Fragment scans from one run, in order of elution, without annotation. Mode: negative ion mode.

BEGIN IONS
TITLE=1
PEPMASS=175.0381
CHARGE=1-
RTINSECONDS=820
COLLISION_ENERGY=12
100.9981 23
101.9636 7
116.9979 13
119.0122 14
120.0165 10
127.0147 5
129.0358 4
132.9933 4
133.0296 13
134.9764 6
136.9308 20
138.9238 8
144.8631 2
145.0182 4
156.9356 4
159.8812 9
161.0103 7
175.0362 100
END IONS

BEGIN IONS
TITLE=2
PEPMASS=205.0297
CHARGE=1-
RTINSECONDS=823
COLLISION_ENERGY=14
101.0222 5
108.9761 8
111.0048 100
112.0054 6
118.0207 7
123.8738 6
130.9891 6
143.0311 8
145.0357 6
150.8687 2
188.0519 2
END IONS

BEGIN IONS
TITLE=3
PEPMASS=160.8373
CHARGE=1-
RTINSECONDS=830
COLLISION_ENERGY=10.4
119.0290 6
145.8837 5
160.8360 100
END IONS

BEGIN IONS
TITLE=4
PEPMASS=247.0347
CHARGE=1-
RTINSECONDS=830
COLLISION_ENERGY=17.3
119.0142 16
129.0081 32
162.0015 59
175.0398 100
176.0361 98
192.9565 77
END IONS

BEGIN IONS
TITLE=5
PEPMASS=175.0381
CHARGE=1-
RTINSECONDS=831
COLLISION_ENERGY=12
101.0035 17
102.9627 16
102.9822 10
103.0182 8
117.0129 8
119.0144 43
134.9712 14
136.9331 8
138.9287 9
141.8611 11
143.0113 10
145.0040 12
152.8659 7
154.9403 9
156.9173 15
156.9320 9
160.8866 6
175.0344 100
END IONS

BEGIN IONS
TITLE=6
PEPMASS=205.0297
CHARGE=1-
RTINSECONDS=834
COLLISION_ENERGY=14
110.0353 3
111.0037 100
112.0091 6
112.9698 8
119.0124 5
125.8636 5
133.0455 8
134.9560 6
138.0315 6
143.0298 7
144.0310 3
164.1268 4
167.9992 4
170.8822 6
175.0361 2
186.8651 3
END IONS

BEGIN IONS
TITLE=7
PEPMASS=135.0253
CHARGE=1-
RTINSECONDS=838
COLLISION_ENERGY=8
100.9185 15
117.0095 18
135.0246 100
END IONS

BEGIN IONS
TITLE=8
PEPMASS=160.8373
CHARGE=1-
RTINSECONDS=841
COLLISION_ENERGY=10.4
106.0292 40
119.0093 14
160.8378 100
END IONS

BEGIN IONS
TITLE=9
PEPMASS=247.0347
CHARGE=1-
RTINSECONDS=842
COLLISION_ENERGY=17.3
105.0142 63
113.0618 100
129.0041 65
134.0434 72
175.0350 63
219.8374 23
END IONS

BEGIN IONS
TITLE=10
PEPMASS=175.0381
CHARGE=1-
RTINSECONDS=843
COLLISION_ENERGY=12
100.9892 16
101.0030 100
102.9823 24
102.9999 10
115.9910 11
118.9951 18
119.0113 35
121.0137 12
133.0260 22
134.9674 10
136.9087 16
136.9313 21
138.9195 7
139.9031 11
141.9824 8
157.0290 6
159.8898 15
161.0368 6
END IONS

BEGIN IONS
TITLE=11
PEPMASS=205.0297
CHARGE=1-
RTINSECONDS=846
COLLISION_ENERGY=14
110.9868 18
111.0028 100
112.0054 16
113.0026 4
130.9971 6
137.9905 4
139.0108 6
143.0300 7
150.0260 4
150.8546 5
161.0184 15
162.9957 6
168.8531 2
175.0451 4
END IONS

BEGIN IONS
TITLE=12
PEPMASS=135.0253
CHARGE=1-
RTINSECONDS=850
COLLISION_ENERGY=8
100.9220 11
117.0134 56
117.0389 4
135.0276 100
END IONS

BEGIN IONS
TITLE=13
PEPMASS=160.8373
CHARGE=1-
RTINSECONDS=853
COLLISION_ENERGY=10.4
118.0249 16
160.8372 100
END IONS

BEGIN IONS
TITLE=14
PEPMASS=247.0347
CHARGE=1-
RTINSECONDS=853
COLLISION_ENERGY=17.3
147.0175 70
160.8375 100
160.8469 52
163.0357 57
175.0390 82
210.9662 56
217.0224 61
217.0830 73
217.8442 35
224.0442 71
226.9828 29
232.0473 35
END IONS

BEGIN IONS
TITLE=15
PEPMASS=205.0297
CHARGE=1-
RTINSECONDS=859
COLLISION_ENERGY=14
101.9326 4
111.0040 100
112.0071 14
113.0058 4
118.0282 7
119.0173 2
125.8714 7
130.8875 2
143.0300 5
148.9845 5
150.0175 3
162.0107 3
162.0334 3
167.8303 11
189.0132 3
END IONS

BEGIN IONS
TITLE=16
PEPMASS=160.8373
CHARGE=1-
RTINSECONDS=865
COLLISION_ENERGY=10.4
118.0093 5
118.0247 8
119.0138 6
160.8380 100
END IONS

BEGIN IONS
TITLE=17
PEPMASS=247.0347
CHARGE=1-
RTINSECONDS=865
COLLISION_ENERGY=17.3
103.0140 22
119.0132 100
203.0482 31
205.0464 15
END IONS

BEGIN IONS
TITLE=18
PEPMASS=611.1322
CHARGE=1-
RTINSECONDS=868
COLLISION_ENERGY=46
100.0458 9
101.0641 7
128.0303 56
135.0508 8
141.0598 8
143.0406 100
160.0031 14
167.0239 6
170.0863 7
172.0767 8
177.0271 7
179.0415 23
185.0510 7
210.0813 23
242.0723 9
254.0677 7
272.0841 16
306.0685 10
END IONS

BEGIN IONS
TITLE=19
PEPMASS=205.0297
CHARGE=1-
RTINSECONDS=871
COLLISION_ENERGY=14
111.0053 100
111.9972 8
112.0091 11
130.9931 3
133.0093 2
143.0300 15
144.0285 9
149.9877 3
162.9868 7
164.8510 4
END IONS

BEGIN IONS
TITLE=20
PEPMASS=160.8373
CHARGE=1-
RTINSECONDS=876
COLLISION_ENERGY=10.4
118.0278 7
160.8376 100
END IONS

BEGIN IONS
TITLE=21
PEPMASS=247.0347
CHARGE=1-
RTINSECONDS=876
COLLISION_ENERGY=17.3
119.0059 92
155.0891 10
160.9678 20
175.0280 100
176.0312 27
187.0696 86
192.9537 19
193.0555 36
207.0148 68
END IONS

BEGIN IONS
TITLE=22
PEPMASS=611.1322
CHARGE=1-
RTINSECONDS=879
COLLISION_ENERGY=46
105.9891 7
128.0308 62
141.0640 6
143.0414 100
146.0384 7
153.0635 12
160.0006 25
166.0926 8
167.0408 8
169.0568 7
179.0361 24
180.0456 6
185.0463 6
210.0826 35
254.0623 11
272.0263 6
272.0836 13
306.0664 6
END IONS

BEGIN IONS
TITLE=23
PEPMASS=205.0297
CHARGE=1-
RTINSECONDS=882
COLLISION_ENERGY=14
111.0038 100
112.0062 30
118.9873 8
119.0292 21
125.8714 4
131.0314 9
143.0314 5
144.0354 4
145.0071 2
173.0048 2
END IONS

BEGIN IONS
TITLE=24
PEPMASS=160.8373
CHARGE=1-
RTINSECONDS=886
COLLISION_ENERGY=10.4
118.9873 17
160.8361 100
END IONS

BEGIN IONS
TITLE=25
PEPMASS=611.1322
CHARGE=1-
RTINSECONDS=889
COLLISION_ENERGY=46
112.0239 7
128.0303 52
129.0347 7
135.0504 6
143.0416 100
144.0430 11
146.0408 9
153.0612 26
160.0025 15
166.0927 8
167.0403 9
175.0116 8
179.0392 16
210.0779 12
254.0728 10
272.0831 9
288.0608 7
306.0724 9
END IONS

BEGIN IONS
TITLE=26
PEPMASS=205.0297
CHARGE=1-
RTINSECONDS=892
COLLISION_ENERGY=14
101.0445 4
111.0050 100
111.9907 3
112.0071 12
119.0138 3
125.8476 3
125.8676 8
143.0314 11
150.8631 3
186.8612 5
END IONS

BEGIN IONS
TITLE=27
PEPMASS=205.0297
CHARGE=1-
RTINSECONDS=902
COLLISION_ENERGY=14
100.0425 5
100.9999 4
101.0234 6
108.0246 2
111.0047 100
112.0057 9
132.0006 3
143.0286 11
144.0310 3
160.0353 7
168.8622 3
180.0363 3
186.8597 3
188.8358 4
END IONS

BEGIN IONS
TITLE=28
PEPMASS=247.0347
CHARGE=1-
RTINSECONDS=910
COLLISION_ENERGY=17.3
119.0145 53
134.0394 14
155.9826 34
175.0028 40
175.0258 20
177.0400 40
184.0484 100
END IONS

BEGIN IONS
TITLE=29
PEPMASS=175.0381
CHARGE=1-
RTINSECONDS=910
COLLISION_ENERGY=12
101.0025 28
102.9790 23
102.9991 15
113.0544 4
116.0026 6
119.0139 82
129.0300 18
130.9612 15
132.9686 4
134.9722 7
136.9281 9
138.9281 26
142.9890 10
146.0353 6
154.9101 10
154.9447 5
156.9322 11
175.0348 100
END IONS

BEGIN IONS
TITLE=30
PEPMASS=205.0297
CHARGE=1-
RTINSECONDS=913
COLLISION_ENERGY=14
105.0311 8
111.0043 100
112.9883 7
115.0347 4
119.0025 14
130.0028 3
143.0215 6
145.0401 6
150.8642 12
154.9409 3
159.1932 3
166.8592 5
175.0219 4
176.0371 9
190.0195 2
END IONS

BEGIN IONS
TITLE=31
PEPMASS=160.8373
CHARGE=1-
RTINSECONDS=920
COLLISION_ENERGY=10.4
101.3387 3
119.0100 5
119.0328 4
160.8377 100
END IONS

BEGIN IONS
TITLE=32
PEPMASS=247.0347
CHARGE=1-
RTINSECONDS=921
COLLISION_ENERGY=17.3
111.0021 78
111.0786 44
119.0131 100
146.0144 60
177.8610 42
192.9394 28
196.9880 18
END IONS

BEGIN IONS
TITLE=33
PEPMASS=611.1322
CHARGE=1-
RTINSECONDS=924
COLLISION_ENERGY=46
128.0298 50
129.0357 14
143.0404 100
144.0415 6
145.0567 10
146.0409 11
153.0577 11
160.0013 19
167.0383 7
167.0777 7
169.0555 7
179.0391 15
185.0524 9
197.0516 6
210.0834 18
254.0673 6
272.0826 16
306.0718 6
END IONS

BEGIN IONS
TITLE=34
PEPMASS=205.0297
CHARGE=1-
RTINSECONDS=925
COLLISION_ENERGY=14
111.0044 100
111.0347 3
111.9907 5
112.0054 9
115.0273 3
136.0599 4
143.0297 8
150.8674 7
151.8698 6
160.9572 6
168.8576 5
189.0189 3
END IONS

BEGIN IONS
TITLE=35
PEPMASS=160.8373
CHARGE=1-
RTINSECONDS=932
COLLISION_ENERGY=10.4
117.0415 21
117.9489 5
118.0283 9
145.8840 7
160.8359 100
END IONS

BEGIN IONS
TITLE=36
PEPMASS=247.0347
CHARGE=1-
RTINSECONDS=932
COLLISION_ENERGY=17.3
111.0053 39
137.9209 83
154.9361 67
160.8248 90
160.8473 16
162.8965 37
172.9827 100
END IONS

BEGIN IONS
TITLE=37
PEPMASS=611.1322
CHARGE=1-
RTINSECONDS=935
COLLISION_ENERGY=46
127.0500 9
128.0302 81
129.0198 10
143.0405 100
144.0390 10
144.0477 11
146.0404 8
153.0624 12
160.0019 25
169.0527 8
177.0284 12
179.0394 29
181.0550 8
185.0482 8
210.0844 36
254.0695 11
272.0793 13
306.0727 8
END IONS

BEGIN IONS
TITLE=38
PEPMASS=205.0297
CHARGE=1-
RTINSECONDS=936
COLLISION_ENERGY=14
100.0459 5
111.0053 100
112.0049 5
116.9945 3
127.8532 3
143.0304 18
144.0389 3
145.0047 9
146.0159 5
END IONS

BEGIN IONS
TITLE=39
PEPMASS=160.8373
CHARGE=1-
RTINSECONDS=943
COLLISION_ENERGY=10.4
108.4591 3
118.0212 32
160.8376 100
END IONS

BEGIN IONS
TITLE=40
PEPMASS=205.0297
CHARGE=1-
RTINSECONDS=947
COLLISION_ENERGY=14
110.9862 13
111.0053 100
114.9994 3
125.8714 5
143.0294 19
147.9986 5
150.8660 6
152.8585 11
159.0501 3
178.0469 5
END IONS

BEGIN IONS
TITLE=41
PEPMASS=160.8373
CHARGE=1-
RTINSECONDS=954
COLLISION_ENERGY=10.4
119.0291 26
160.8362 100
END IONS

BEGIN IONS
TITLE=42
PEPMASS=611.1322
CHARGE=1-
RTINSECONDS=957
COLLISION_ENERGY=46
109.0732 8
127.0468 5
128.0307 65
129.0368 5
141.0609 7
143.0419 100
146.0406 6
153.0649 9
160.0035 23
167.0399 8
169.0354 6
177.0289 6
179.0249 13
179.0397 14
210.0752 11
228.0928 5
254.0730 17
272.0824 16
END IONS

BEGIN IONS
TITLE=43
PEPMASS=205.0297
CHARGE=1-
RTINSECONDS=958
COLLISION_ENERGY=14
100.0463 17
111.0031 100
112.0093 15
112.9724 3
118.9759 3
120.9399 4
125.8675 5
126.9834 7
136.9331 5
143.0185 5
163.0015 8
168.8577 3
178.9866 5
END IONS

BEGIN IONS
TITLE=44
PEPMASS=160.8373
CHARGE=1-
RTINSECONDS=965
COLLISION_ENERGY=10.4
118.0283 100
119.0100 73
119.0256 80
END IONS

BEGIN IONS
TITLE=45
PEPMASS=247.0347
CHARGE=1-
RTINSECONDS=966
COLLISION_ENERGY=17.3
106.0581 100
110.9910 54
160.9837 75
167.0031 66
175.0396 62
178.0515 32
190.0388 42
192.9201 20
208.9431 29
230.9983 20
232.0574 60
END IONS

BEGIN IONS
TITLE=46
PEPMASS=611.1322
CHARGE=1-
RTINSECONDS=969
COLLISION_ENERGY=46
105.9936 13
109.0725 13
127.0432 8
128.0309 79
141.0593 10
143.0414 100
144.0449 10
146.0403 10
153.0598 15
160.0025 19
166.0922 10
167.0379 14
167.0776 12
177.0304 9
179.0401 18
192.0721 10
210.0834 47
254.0752 9
END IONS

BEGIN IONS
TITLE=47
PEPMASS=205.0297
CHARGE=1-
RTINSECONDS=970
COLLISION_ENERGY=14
111.0034 100
112.0036 10
112.9803 5
113.0137 6
125.8557 12
136.0747 6
142.9382 4
143.0288 9
145.0107 9
145.0315 3
160.8366 5
160.9837 4
166.0582 6
167.8186 2
169.0477 5
188.9794 10
END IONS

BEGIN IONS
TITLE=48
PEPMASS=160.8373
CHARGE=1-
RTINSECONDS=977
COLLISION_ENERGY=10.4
118.0217 25
119.0139 4
159.0125 14
160.8382 100
END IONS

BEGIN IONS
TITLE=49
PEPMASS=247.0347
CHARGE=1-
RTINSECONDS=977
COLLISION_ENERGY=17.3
104.0238 62
135.0410 100
148.0116 78
154.9445 53
176.0321 31
END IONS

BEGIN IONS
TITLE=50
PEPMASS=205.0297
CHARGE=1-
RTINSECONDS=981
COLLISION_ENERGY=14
111.0040 100
112.0103 8
115.0363 8
118.9990 5
123.0021 8
125.8638 9
136.9954 13
143.0304 13
144.0332 5
146.9977 4
149.0170 5
168.8622 2
170.8463 4
176.0434 2
205.0257 4
END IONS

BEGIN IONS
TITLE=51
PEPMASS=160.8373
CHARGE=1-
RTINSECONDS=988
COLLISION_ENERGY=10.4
119.0079 23
144.8886 8
160.8352 100
END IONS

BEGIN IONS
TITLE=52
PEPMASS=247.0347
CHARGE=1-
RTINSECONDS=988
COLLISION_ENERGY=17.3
134.1726 63
162.8314 31
174.9969 26
175.0148 100
175.0364 72
175.0627 6
201.8276 19
204.9908 31
228.9175 25
247.0375 38
END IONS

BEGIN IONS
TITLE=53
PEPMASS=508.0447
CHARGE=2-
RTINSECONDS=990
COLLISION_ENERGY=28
118.0261 6
236.0260 6
277.5329 6
310.0481 7
397.5490 7
406.0685 10
419.5683 7
420.0683 51
420.5586 19
421.0706 10
702.5759 9
811.1313 7
839.1274 8
840.1317 100
841.0349 11
841.1341 51
842.1382 19
843.1392 7
END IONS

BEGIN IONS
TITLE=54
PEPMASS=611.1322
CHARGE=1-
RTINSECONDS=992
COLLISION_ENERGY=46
101.0516 8
128.0303 54
143.0404 100
146.0399 19
153.0621 14
160.0003 15
166.0950 14
167.0792 7
169.0493 7
171.0735 7
177.0263 9
179.0426 37
185.0498 8
210.0808 20
254.0738 9
272.0847 9
306.0677 9
347.7362 9
END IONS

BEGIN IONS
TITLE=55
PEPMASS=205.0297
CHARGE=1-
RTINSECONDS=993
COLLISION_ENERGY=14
111.0048 100
111.9925 2
112.9807 4
118.9721 3
121.0473 9
123.0387 3
129.9272 3
134.0555 3
143.0091 7
143.0272 11
144.0311 7
145.0284 7
162.0106 4
162.0590 4
173.0000 6
178.0237 7
190.0734 2
205.0297 7
END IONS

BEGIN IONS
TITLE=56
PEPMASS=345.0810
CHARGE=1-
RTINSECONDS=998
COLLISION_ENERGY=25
106.0185 21
118.0271 13
119.0118 100
120.0136 37
134.0199 20
201.0953 14
203.9957 16
210.1175 22
237.0390 29
245.0916 38
246.0942 16
253.0082 17
253.0341 40
284.9716 17
291.0887 17
299.0727 18
303.0707 19
345.0800 98
END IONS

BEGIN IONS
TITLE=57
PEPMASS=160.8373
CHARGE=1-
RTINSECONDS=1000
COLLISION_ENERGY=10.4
118.0227 16
119.0101 45
119.0331 15
160.8362 100
END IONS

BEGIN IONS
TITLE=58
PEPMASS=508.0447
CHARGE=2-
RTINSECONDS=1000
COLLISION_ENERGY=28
177.9830 6
280.0433 5
406.0594 5
419.9909 5
420.0631 29
420.5665 12
421.5783 5
796.1498 9
811.1408 4
812.1129 4
812.1387 5
839.9726 6
840.1323 100
840.9800 4
841.0345 5
841.1366 53
842.0927 9
842.1436 14
END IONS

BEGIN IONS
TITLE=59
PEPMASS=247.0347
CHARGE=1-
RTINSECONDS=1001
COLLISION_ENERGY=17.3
118.9123 13
140.9760 46
146.9837 39
147.0132 48
182.9775 39
191.0103 53
191.0640 100
192.0360 55
192.9297 13
200.9133 33
206.1140 21
210.9711 92
220.0383 83
END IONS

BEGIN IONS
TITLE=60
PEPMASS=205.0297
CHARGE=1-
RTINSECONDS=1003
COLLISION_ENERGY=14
101.0210 10
103.0140 3
111.0047 100
112.0087 12
120.0454 4
121.9880 5
132.9893 4
140.9923 5
143.0298 6
162.0369 2
162.9606 7
189.0137 6
END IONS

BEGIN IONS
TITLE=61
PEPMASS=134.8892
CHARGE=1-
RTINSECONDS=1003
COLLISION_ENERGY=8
100.9219 16
101.9210 6
109.0149 3
119.0290 6
134.8907 100
END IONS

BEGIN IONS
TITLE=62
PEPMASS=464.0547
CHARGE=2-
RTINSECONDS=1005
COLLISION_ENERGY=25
106.0255 14
127.0352 16
183.1420 16
187.0648 15
233.0612 27
268.1348 14
280.5452 14
295.0270 24
309.0429 24
373.9913 28
381.4977 27
406.0988 16
420.5712 29
421.2540 13
457.0661 15
840.1235 100
841.0637 21
841.1388 61
END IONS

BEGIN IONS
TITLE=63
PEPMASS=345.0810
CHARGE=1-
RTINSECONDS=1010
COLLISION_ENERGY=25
101.0662 28
108.0174 18
119.0123 80
121.0237 16
162.0990 24
190.0975 23
202.0007 20
205.1254 21
215.1156 27
225.0408 16
231.0084 24
241.0920 17
245.0902 26
253.0279 16
287.1505 16
291.0936 19
306.9694 26
345.0819 100
END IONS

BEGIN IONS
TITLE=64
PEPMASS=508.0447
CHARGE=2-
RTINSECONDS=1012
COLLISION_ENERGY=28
381.9894 5
406.0704 5
407.0534 6
419.5640 5
420.0290 13
420.0691 21
420.5304 7
420.5687 19
421.0677 4
769.1320 5
796.1487 4
797.1461 6
811.1335 7
812.1387 6
839.1339 6
840.1361 100
841.1390 47
842.1449 13
END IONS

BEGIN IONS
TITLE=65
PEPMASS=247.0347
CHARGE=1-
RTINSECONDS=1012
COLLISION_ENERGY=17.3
111.0056 93
142.9778 36
154.9187 100
175.0396 49
186.0019 15
188.9651 48
210.9460 60
218.0071 34
END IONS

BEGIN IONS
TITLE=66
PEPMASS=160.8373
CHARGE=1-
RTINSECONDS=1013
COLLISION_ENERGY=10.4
115.0176 33
116.9187 29
118.0251 60
119.0046 34
134.9439 19
160.8387 100
END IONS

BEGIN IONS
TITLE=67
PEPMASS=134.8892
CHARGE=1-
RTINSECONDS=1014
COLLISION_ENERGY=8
100.9235 16
134.8905 100
END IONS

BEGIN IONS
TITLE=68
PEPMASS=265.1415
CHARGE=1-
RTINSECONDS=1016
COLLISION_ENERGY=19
104.9776 4
108.0500 4
128.0213 3
132.9801 7
132.9967 2
134.0595 5
147.0017 7
159.8901 7
178.0205 9
205.1530 8
216.9814 2
219.9922 3
223.0967 5
225.9610 3
225.9846 4
227.9701 6
228.9810 3
265.1379 100
END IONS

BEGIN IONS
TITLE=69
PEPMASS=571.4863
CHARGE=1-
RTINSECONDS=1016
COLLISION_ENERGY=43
145.0482 56
146.0230 71
172.1010 76
176.0407 79
192.9828 63
208.0343 100
237.1131 62
260.0607 70
261.9673 70
304.9795 76
305.9964 68
330.9828 59
334.9510 61
341.1895 58
359.9707 84
384.9794 73
390.9794 75
426.9324 68
END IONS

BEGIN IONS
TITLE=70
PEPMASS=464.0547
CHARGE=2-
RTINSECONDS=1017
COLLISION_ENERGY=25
119.0141 21
170.9822 32
239.9861 19
277.9788 22
303.0483 26
373.5006 21
376.6021 34
380.9877 21
391.0635 27
406.9691 24
420.0638 27
420.6426 26
438.0402 19
523.3512 19
796.0795 18
811.1191 25
840.1367 100
841.1397 37
END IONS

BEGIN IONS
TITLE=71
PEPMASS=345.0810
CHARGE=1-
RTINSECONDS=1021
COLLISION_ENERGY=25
101.0317 34
115.0472 26
116.9225 26
119.0133 100
120.0081 18
121.0500 23
125.0212 16
182.0226 14
216.0694 19
240.9359 17
245.0689 25
245.0874 49
248.9567 23
253.0236 26
256.9867 14
258.1513 17
284.9892 14
345.0820 71
END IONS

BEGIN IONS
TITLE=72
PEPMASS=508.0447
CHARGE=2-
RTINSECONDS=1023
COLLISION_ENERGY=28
118.0266 8
134.9849 6
165.0509 5
288.0379 7
360.0053 5
392.0279 6
420.0664 31
420.5429 5
420.5699 19
421.0590 8
490.8959 5
542.6368 16
811.1244 7
812.1360 8
840.0371 7
840.1350 100
841.1367 70
842.1381 22
END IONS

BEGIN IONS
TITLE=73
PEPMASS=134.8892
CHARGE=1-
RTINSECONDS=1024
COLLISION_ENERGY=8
100.9215 21
100.9745 3
101.9214 7
107.0351 6
108.0018 8
121.0199 8
134.8909 100
END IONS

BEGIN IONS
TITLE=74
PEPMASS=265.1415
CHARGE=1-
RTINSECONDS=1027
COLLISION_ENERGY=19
101.0201 9
110.9937 2
113.0247 2
138.9906 4
163.0189 9
180.1016 5
201.9664 9
204.9768 2
216.9845 5
223.0603 2
224.0599 3
225.9872 1
228.9888 2
237.0273 3
246.9745 3
247.0101 4
252.0435 4
265.1403 100
END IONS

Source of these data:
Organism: Homo sapiens
Instrument: Agilent 6550 QTOF
Preparation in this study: Chloroform-methanol (2:1) extraction split into aqueous and organic fractions, reconstituted in methanol-water with reserpine internal standard; HILIC and RPLC on Agilent 6550 Q-TOF, positive and negative ionization.
Material: follicular fluid
Method: HILIC negative mode
Sample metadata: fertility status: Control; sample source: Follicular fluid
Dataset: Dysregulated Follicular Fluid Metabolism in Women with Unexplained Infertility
